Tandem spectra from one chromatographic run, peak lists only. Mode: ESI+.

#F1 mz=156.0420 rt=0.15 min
Tall (above 25% of base peak) | 72.937 90.948 113.964 131.974 156.042
Medium (5-25%) | 74.097 108.958 114.965 130.063 132.959
Short (below 5%) | 115.964

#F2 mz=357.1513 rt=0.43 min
Tall (above 25% of base peak) | 357.153
Short (below 5%) | 53.977 71.910 85.029 96.884 97.029 139.040 173.012 189.008 191.021 205.007 224.079 224.103 234.991 241.016 262.191 275.970 290.239

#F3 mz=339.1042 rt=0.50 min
Tall (above 25% of base peak) | 339.104
Medium (5-25%) | 268.028
Short (below 5%) | 71.928 87.044 99.045 113.023 182.818 227.108 244.975 314.760

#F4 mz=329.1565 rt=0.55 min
Tall (above 25% of base peak) | 329.158
Medium (5-25%) | 70.065 97.029
Short (below 5%) | 70.986 85.028 120.158 152.899 191.059 198.952 202.086 207.031 237.021

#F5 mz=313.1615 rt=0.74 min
Tall (above 25% of base peak) | 313.163
Short (below 5%) | 84.013 97.029 198.970

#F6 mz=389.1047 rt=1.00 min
Tall (above 25% of base peak) | 389.106
Medium (5-25%) | 273.041 329.085
Short (below 5%) | 306.755

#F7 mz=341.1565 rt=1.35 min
Tall (above 25% of base peak) | 341.157
Medium (5-25%) | 58.950 136.879 265.822 323.147

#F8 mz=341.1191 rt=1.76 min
Tall (above 25% of base peak) | 341.118
Short (below 5%) | 129.846 228.881

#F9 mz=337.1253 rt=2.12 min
Tall (above 25% of base peak) | 337.125
Short (below 5%) | 60.986 82.064 153.834 164.944

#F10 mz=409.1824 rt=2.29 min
Tall (above 25% of base peak) | 409.182
Medium (5-25%) | 391.194
Short (below 5%) | 203.052 392.200

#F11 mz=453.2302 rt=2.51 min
Tall (above 25% of base peak) | 435.220 453.231
Medium (5-25%) | 436.223

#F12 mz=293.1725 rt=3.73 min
Tall (above 25% of base peak) | 293.172
Medium (5-25%) | 67.055 81.070 93.070 95.049 95.085 99.044 101.060 107.086 109.101 119.086 123.080 125.096 133.101 137.096 147.117 149.096 151.112 163.112 165.127 275.162 275.201

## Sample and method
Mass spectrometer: Q Exactive
Study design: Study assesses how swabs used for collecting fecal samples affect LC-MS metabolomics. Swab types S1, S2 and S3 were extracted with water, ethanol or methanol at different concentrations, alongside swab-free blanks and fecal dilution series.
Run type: blank
Method: C18 RP-UHPLC Q Exactive positive
Project: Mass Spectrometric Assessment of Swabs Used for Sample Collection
